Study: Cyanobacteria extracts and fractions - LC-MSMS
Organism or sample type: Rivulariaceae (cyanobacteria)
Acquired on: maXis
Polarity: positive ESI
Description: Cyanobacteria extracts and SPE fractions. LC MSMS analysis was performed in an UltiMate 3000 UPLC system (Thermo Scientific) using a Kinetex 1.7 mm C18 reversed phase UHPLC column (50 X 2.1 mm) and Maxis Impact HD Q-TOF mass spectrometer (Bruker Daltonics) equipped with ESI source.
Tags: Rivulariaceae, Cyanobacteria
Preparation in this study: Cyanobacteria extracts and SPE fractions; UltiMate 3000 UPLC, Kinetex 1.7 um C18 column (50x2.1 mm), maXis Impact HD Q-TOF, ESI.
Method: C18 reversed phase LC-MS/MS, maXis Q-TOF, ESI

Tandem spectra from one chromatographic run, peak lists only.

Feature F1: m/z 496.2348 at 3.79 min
86.062 300
156.114 420
167.095 216
181.112 161
184.112 207
186.128 186
195.093 174
242.001 1000
243.999 979
245.002 126

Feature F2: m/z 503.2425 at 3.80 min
86.063 197
143.092 320
156.114 367
181.112 224
184.112 178
186.128 494
242.001 986
243.999 1000
353.738 289
489.246 195

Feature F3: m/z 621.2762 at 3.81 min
140.081 1000
168.079 882
186.091 160
227.984 319
229.982 292
334.166 673
352.177 161
436.239 211
465.266 160
540.004 314

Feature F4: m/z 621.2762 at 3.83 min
140.081 1000
168.079 888
186.091 153
224.085 152
227.984 326
229.983 283
334.166 617
352.178 166
436.239 178
540.004 230

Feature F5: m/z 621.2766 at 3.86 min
140.081 1000
168.079 895
186.091 158
227.985 299
229.983 297
334.166 627
352.178 160
436.239 179
465.267 169
540.005 225

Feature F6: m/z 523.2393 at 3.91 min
86.063 853
156.114 937
181.112 585
209.110 555
242.002 1000
244.000 977
513.235 604
513.736 383
514.233 718
514.735 439

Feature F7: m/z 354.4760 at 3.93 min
86.062 547
163.077 168
198.955 195
238.105 161
242.001 884
243.004 148
244.000 1000
247.110 274
270.099 165
288.112 149

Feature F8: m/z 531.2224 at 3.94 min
242.001 1000
243.999 974
366.062 375
368.059 478
464.674 474
465.673 422
521.218 548
522.217 589
522.718 380
531.222 406

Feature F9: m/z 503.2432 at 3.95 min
86.063 303
129.075 124
156.114 391
181.112 332
184.112 159
200.145 213
209.109 163
242.001 992
244.000 1000
395.257 126

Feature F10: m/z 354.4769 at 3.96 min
86.062 390
98.064 217
163.075 232
198.956 240
200.954 122
242.001 1000
243.009 101
243.999 609
247.109 121
288.110 115

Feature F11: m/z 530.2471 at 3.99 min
143.092 194
156.114 198
181.112 316
209.109 345
242.001 395
243.999 646
520.243 850
520.745 449
521.243 1000
521.743 548

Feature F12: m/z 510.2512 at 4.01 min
86.063 276
143.092 292
154.135 152
156.114 361
181.112 173
200.145 456
242.001 1000
243.999 981
360.746 299
496.252 209

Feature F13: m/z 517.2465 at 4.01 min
86.063 339
136.086 198
156.114 465
184.112 247
200.145 491
242.001 1000
243.999 958
367.741 207
502.250 224
503.249 294

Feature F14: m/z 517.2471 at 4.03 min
86.062 330
156.114 432
170.095 170
181.112 226
184.112 164
200.144 418
242.001 1000
243.999 930
367.743 172
503.248 197

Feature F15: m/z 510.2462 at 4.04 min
86.063 209
129.074 174
156.113 206
170.095 334
181.112 362
184.112 123
200.144 230
209.109 124
242.001 1000
243.999 899

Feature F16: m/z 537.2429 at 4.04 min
181.112 165
242.002 486
243.999 585
355.058 243
368.057 142
520.357 130
521.238 157
528.233 255
529.217 111
537.245 1000

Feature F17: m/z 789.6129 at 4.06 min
147.092 409
301.203 473
343.253 469
627.512 609
628.519 475
645.523 1000
646.529 613
663.535 972
681.545 511
699.553 365

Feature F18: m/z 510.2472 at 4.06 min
86.062 261
143.091 171
156.114 301
181.111 282
184.112 147
200.144 231
209.108 143
242.001 1000
243.999 919
410.270 161

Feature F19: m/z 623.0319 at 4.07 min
331.943 98
393.963 161
413.971 99
415.966 101
455.982 144
475.990 179
477.985 294
540.003 807
558.015 236
623.032 1000

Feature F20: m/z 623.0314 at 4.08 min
393.963 153
413.970 97
415.967 92
455.982 133
475.988 162
477.986 280
540.003 830
541.006 96
558.015 248
623.032 1000

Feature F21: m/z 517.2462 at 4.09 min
86.062 187
143.092 370
156.115 208
170.095 469
181.111 320
200.145 365
242.001 1000
243.999 870
367.736 193
391.287 217

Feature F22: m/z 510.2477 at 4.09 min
86.062 286
143.091 163
156.113 422
181.112 309
184.114 133
200.143 248
209.111 186
242.001 1000
243.999 971
360.745 122

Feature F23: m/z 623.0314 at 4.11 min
331.944 71
393.964 154
413.969 99
415.966 112
455.982 161
475.989 161
477.985 278
540.003 841
558.014 246
623.032 1000

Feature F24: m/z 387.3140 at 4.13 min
70.028 218
115.057 1000
116.041 374
133.070 78
158.057 74
333.277 64
351.291 82
352.276 92
369.300 75
370.288 99

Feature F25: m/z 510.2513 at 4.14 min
86.063 204
100.081 369
129.074 151
170.131 325
181.112 337
198.128 138
200.145 191
209.109 206
242.001 1000
243.999 964

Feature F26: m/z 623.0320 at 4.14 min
393.964 190
413.970 118
415.967 107
455.981 181
475.989 175
477.985 318
540.004 868
541.007 102
558.015 275
623.032 1000

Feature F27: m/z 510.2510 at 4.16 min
86.062 328
100.081 202
129.075 161
156.114 200
170.131 175
181.112 392
200.145 137
209.110 184
242.001 1000
243.999 960

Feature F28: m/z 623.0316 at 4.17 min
393.964 161
413.970 95
415.966 106
455.982 170
475.990 180
477.986 309
540.004 838
541.009 92
558.015 271
623.032 1000

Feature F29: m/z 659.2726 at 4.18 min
548.694 95
555.254 129
563.713 237
564.706 195
565.212 139
572.262 358
573.260 144
599.255 280
600.258 172
659.273 1000

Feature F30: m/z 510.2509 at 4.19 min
86.063 297
129.075 107
181.112 320
184.148 307
186.128 174
209.110 198
212.146 151
242.001 1000
243.999 926
245.003 111

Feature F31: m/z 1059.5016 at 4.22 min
480.126 55
1045.511 94
1047.510 40
1057.499 957
1059.499 1000

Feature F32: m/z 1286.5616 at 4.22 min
229.099 259
329.099 193
482.184 544
483.181 182
484.179 385
1268.552 645
1269.546 351
1270.556 550
1271.556 399
1286.564 1000

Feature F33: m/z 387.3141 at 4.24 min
70.029 233
115.057 1000
116.041 509
133.070 76
141.040 88
158.059 83
333.280 86
351.294 72
352.274 93
370.287 101

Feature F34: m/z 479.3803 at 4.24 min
100.080 551
105.039 198
133.074 605
146.092 872
147.092 229
175.126 1000
192.154 336
210.166 620
316.252 379
334.264 753

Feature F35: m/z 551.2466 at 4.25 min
84.048 82
223.048 85
241.999 177
243.998 221
325.225 1000
326.228 124
355.062 74
548.376 78
549.361 91
551.250 99

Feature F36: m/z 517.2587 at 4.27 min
86.063 290
143.092 256
181.112 306
184.148 239
186.127 379
242.001 1000
244.000 891
367.753 297
368.255 162
503.264 161

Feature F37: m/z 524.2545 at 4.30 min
115.058 258
136.085 222
137.106 404
181.112 422
186.128 240
190.102 496
207.129 913
242.001 1000
244.000 880
319.264 236

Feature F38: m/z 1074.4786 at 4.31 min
209.110 45
478.133 51
1053.501 40
1071.508 531
1072.485 924
1074.481 1000

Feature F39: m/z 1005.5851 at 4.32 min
181.112 208
198.048 217
209.109 424
434.179 938
435.183 191
436.177 297
987.574 1000
988.578 587
989.572 476
990.575 198

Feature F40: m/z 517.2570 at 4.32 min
86.062 397
181.112 474
184.148 362
212.121 220
242.001 1000
243.999 908
392.260 276
475.212 272
493.218 230
514.369 299

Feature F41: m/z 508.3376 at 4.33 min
70.028 116
115.057 1000
223.056 330
242.001 167
243.999 126
347.296 91
365.307 241
383.319 181
491.312 186
508.341 196

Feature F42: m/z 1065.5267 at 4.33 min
209.109 83
242.001 55
478.129 116
480.134 97
1045.515 90
1046.496 68
1047.520 154
1048.514 82
1063.529 1000
1065.530 917

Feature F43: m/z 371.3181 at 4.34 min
130.969 44
242.003 47
247.912 46
266.984 85
268.250 1000
269.255 225
284.997 125
286.992 52
299.052 77
356.285 159

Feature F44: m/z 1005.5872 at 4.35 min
181.112 312
198.048 258
209.110 512
434.179 1000
435.183 228
436.176 311
987.576 681
988.578 499
989.576 354
990.580 156

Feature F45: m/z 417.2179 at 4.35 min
133.076 60
147.091 88
161.108 86
175.125 62
197.111 71
299.188 53
311.187 84
339.182 321
357.194 1000
358.197 195

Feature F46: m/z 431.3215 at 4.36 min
84.046 391
113.041 560
114.024 277
130.060 514
131.055 1000
132.038 247
147.087 327
373.160 339
429.338 292
431.319 280

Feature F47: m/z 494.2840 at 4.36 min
86.062 521
181.113 370
198.049 701
209.109 283
242.001 1000
243.999 938
257.175 247
317.199 243
368.056 273
479.692 411

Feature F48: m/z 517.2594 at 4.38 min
86.063 398
129.075 125
181.112 361
184.148 365
200.145 206
209.110 204
212.146 186
242.001 1000
243.005 112
243.999 979

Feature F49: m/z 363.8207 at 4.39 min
84.048 183
86.062 412
99.049 194
163.075 157
242.002 1000
244.000 999
247.109 361
259.094 277
270.098 216
297.106 169

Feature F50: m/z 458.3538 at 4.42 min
95.054 274
115.057 338
116.041 215
121.072 141
133.070 151
154.062 338
171.090 111
172.075 747
175.095 100
189.103 1000

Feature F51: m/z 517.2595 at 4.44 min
86.062 313
173.070 188
181.112 335
184.148 373
200.143 173
209.109 261
212.146 210
242.001 1000
243.003 163
243.999 939

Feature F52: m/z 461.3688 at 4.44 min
95.054 296
115.056 377
116.041 347
154.062 275
172.075 485
189.102 1000
190.102 217
225.026 227
459.328 459
461.368 283

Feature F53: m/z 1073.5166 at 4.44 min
243.999 43
480.129 59
1071.490 1000

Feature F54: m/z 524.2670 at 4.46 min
86.063 342
143.092 366
184.148 395
200.144 449
207.130 371
242.001 1000
243.999 980
293.282 256
374.761 391
510.268 286

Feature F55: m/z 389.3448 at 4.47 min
95.053 1000
100.044 893
107.055 311
117.073 748
119.056 222
121.072 356
135.091 184
225.027 221
244.000 215
389.344 437

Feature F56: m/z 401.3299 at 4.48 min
70.029 265
95.053 107
114.062 203
115.057 1000
116.041 346
131.090 217
133.070 86
365.309 93
366.293 93
384.304 72

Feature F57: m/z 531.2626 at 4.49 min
86.063 431
181.110 235
184.148 426
200.145 419
212.147 181
242.001 1000
243.999 870
381.760 254
516.265 219
517.263 372

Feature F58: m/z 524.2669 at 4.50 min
181.109 228
184.150 174
200.145 179
207.131 207
242.002 687
243.999 584
461.205 200
479.213 1000
480.219 254
522.255 270

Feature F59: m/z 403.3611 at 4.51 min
95.053 461
107.055 156
109.071 116
114.062 1000
115.059 156
121.073 198
131.091 887
135.090 87
149.108 85
403.360 245

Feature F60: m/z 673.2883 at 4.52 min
404.189 101
513.300 81
525.247 74
527.260 82
585.268 102
586.277 1000
587.281 369
613.266 78
641.261 122
673.287 614

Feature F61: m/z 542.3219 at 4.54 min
86.062 133
104.077 225
124.972 90
184.052 1000
202.139 168
241.998 129
243.998 198
524.311 73
539.309 70
542.315 164

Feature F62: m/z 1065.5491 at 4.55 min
181.114 242
209.110 383
242.001 251
478.130 494
480.128 562
1045.543 1000
1046.541 579
1047.540 923
1048.545 411
1065.547 305

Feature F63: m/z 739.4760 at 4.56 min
120.052 346
184.148 516
201.103 437
212.120 452
212.146 1000
295.188 637
313.201 867
394.263 896
412.273 933
511.346 599

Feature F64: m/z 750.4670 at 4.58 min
201.104 368
212.146 728
295.188 572
313.200 895
394.263 825
395.268 249
412.275 890
413.278 254
511.346 343
750.466 1000

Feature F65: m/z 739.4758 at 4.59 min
120.052 417
184.147 694
201.104 486
212.122 522
212.145 1000
295.189 716
313.201 927
394.262 903
412.274 992
511.345 525

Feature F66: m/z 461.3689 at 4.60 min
95.053 110
121.073 105
135.089 115
154.061 323
163.125 133
171.090 111
172.074 689
189.102 1000
191.159 208
461.369 174

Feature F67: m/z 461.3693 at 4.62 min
95.054 119
121.072 129
135.090 131
149.108 143
154.062 304
171.090 130
172.074 691
189.102 1000
190.104 119
461.367 155

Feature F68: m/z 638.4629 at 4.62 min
84.046 89
128.043 121
130.059 1000
131.062 79
177.141 65
187.126 66
279.180 68
620.452 656
621.455 287
638.461 123

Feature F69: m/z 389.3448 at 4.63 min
84.047 350
100.044 462
117.074 248
121.073 229
129.075 1000
135.090 213
149.106 222
163.124 235
191.159 711
389.344 391

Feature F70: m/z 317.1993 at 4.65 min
93.037 149
119.056 195
121.072 150
133.074 215
171.095 154
207.012 246
223.047 168
225.025 1000
226.024 217
227.022 146

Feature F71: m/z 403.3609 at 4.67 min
81.035 77
84.047 226
107.055 71
114.062 534
121.073 78
131.090 287
135.091 85
143.092 1000
191.158 166
403.361 353

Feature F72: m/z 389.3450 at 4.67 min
81.036 435
95.052 500
100.044 1000
107.055 662
109.070 549
117.073 856
121.073 465
135.090 611
149.108 665
191.159 797

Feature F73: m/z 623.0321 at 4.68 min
393.963 174
413.971 102
415.966 99
455.981 149
475.990 188
477.985 290
540.004 836
541.005 102
558.016 257
623.032 1000

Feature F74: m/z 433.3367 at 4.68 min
130.058 264
313.194 246
331.206 478
351.123 236
369.132 290
387.144 393
391.175 349
405.155 1000
409.187 483
423.168 727

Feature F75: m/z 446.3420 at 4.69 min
95.055 71
130.062 56
236.133 1000
237.133 103
359.027 57
405.154 90
423.165 56
428.331 72
443.357 117
446.343 487

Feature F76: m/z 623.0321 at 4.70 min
331.944 82
393.962 174
413.970 100
415.967 102
455.982 152
475.990 165
477.985 280
540.004 845
558.015 252
623.032 1000

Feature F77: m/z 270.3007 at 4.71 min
93.036 22
136.904 37
154.917 29
156.150 24
158.166 112
184.186 23
186.201 244
187.204 36
191.158 47
270.301 1000

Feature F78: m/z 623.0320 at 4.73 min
393.962 173
413.969 108
415.965 99
455.981 147
475.989 181
477.985 280
540.003 792
541.007 85
558.015 249
623.031 1000

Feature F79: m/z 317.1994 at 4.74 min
107.054 356
119.056 311
125.032 372
133.076 302
135.091 533
161.108 281
223.047 318
225.025 1000
226.030 277
304.262 291

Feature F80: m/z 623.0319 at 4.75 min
331.944 93
393.964 194
413.971 133
415.966 129
455.982 162
475.990 182
477.986 318
540.004 895
558.016 273
623.032 1000

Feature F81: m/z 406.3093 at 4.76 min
95.052 253
109.071 225
114.062 703
118.020 1000
131.090 889
143.092 284
149.108 186
191.157 215
281.164 249
299.176 210

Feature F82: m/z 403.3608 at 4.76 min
81.035 213
107.056 189
114.062 1000
118.021 183
121.073 162
131.091 595
143.092 233
149.106 225
191.159 188
403.357 245

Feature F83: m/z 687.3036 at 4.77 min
355.060 198
356.066 101
357.136 144
357.196 156
359.020 139
397.192 236
417.217 172
586.279 412
587.279 170
685.414 1000

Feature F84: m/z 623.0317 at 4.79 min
331.944 86
393.964 167
413.971 119
415.966 109
455.983 177
475.989 192
477.985 314
540.004 804
558.015 260
623.032 1000

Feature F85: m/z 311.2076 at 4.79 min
105.037 130
107.055 83
127.973 78
137.033 476
225.025 70
276.230 100
281.239 70
290.248 90
304.263 1000
305.271 177

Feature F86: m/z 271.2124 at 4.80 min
81.035 312
95.053 1000
109.069 316
123.089 227
130.973 194
136.905 428
148.987 311
154.915 328
172.930 272
186.201 265

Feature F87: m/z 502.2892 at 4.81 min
98.952 125
105.038 152
119.056 133
194.986 156
203.159 233
231.012 181
330.271 252
361.264 1000
362.266 327
500.298 132

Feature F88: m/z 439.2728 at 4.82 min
128.004 59
137.996 672
139.993 55
156.008 1000
157.011 55
158.006 95
352.236 269
353.238 61
421.262 94
439.272 767

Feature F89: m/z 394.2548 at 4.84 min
137.995 801
139.991 42
156.008 1000
158.005 52
325.158 49
343.168 126

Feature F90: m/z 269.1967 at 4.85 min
81.035 175
93.038 94
95.053 166
107.055 83
123.088 67
141.101 398
142.104 62
155.082 1000
156.085 67
223.189 96

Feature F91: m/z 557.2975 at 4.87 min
85.067 56
95.053 86
109.071 77
123.089 61
239.220 521
240.224 90
257.232 98
291.181 86
313.262 1000
314.265 214

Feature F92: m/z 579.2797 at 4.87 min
230.976 65
248.988 63
341.043 50
353.257 1000
354.260 240
579.280 126

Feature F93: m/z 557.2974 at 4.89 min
85.067 54
95.053 103
109.071 105
123.089 67
221.208 50
239.220 574
240.224 99
257.232 112
313.262 1000
314.266 221

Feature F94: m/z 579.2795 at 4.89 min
230.975 62
248.988 97
341.040 54
353.257 1000
354.260 199
579.280 129

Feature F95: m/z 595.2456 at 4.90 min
200.986 48
246.943 76
264.955 178
282.966 267
300.978 292
313.194 67
331.206 161
369.222 72
375.018 66
595.246 1000

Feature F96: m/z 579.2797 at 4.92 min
230.977 69
248.987 96
341.043 71
353.257 1000
354.261 249
355.265 43
395.268 43
576.410 56
577.393 85
579.277 129

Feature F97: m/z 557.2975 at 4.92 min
95.053 101
97.068 58
109.071 149
123.088 96
137.105 74
239.220 564
240.224 104
257.232 146
313.262 1000
314.266 237

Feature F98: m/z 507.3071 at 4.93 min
116.022 99
145.035 230
172.094 120
194.982 182
280.250 88
308.246 886
309.250 270
313.261 126
383.284 331
507.311 1000

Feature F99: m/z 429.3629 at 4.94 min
70.028 74
84.047 163
116.041 444
129.075 1000
130.077 72
147.087 235
155.057 77
398.319 77
411.351 109
429.362 501

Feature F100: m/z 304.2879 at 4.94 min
91.021 926
92.025 52
212.219 1000
213.222 115
304.288 838

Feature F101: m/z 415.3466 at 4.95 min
70.028 253
115.057 1000
116.042 372
141.040 83
158.065 88
361.307 55
379.329 77
380.313 125
397.336 79
398.324 61

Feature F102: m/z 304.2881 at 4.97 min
91.021 847
92.024 119
212.218 1000
213.221 73
304.288 698

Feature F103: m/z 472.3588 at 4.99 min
144.076 41
236.133 522
237.137 62
311.244 25
348.241 83
433.230 32
454.350 64
455.350 34
472.360 1000

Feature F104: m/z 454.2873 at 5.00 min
85.067 49
239.223 58
282.263 146
313.262 1000
314.265 273
326.258 72
327.262 166
419.171 68
430.192 55
437.181 60

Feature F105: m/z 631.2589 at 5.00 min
190.101 281
233.111 204
243.999 201
509.251 1000
510.254 351
551.262 147
552.267 442
553.269 205
579.223 232
631.262 375

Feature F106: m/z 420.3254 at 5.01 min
72.009 97
103.007 47
115.056 79
118.021 1000
119.024 77
137.996 99
156.008 461
190.103 116
341.256 76
363.333 51

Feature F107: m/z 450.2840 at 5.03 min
239.220 147
280.251 208
326.259 1000
327.260 214
367.273 194
401.161 99
419.172 208
420.174 107
437.181 208
438.186 106

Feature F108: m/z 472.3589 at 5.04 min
144.076 60
190.103 273
236.133 907
237.135 163
348.242 694
349.241 140
417.220 60
454.354 125
455.355 42
472.358 1000

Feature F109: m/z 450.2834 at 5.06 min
88.006 132
239.220 91
280.250 250
326.258 1000
327.260 217
366.254 104
401.158 94
419.173 214
420.175 93
437.183 148

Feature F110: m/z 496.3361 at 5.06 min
86.062 52
104.076 210
124.972 56
184.052 1000
185.055 71
313.262 57
496.336 118

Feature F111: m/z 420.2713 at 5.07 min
109.070 87
118.022 132
130.060 201
135.091 89
137.995 563
147.088 254
149.107 100
156.008 1000
163.125 131
191.159 122

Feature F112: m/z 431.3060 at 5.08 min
106.019 552
115.057 278
116.005 235
116.042 156
145.035 1000
163.047 217
233.208 167
251.221 224
280.249 483
326.256 148

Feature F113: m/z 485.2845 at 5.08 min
98.952 48
154.987 89
187.086 51
313.262 1000
314.266 219
395.267 107
401.159 60
419.171 92
437.182 47
485.288 653

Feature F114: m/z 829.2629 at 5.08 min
575.155 297
635.180 256
709.221 456
710.220 279
711.214 324
719.209 363
737.213 1000
738.218 458
739.212 538
740.213 258

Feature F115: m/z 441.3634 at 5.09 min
70.029 114
112.056 111
115.057 492
116.041 301
158.068 362
175.096 359
380.305 182
422.332 119
438.367 330
439.360 1000

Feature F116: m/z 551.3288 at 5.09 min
89.026 15
133.060 26
177.091 16
355.059 16
431.282 29
437.229 10
548.320 29
548.823 22
549.321 14
551.328 1000

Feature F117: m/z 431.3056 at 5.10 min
106.019 476
116.005 195
145.035 1000
163.048 173
233.209 144
251.221 182
280.250 334
298.261 100
326.258 85
395.283 94

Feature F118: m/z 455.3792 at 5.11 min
84.047 150
116.041 367
129.075 937
130.078 81
147.087 223
366.253 374
435.278 102
437.368 110
453.288 1000
455.379 553
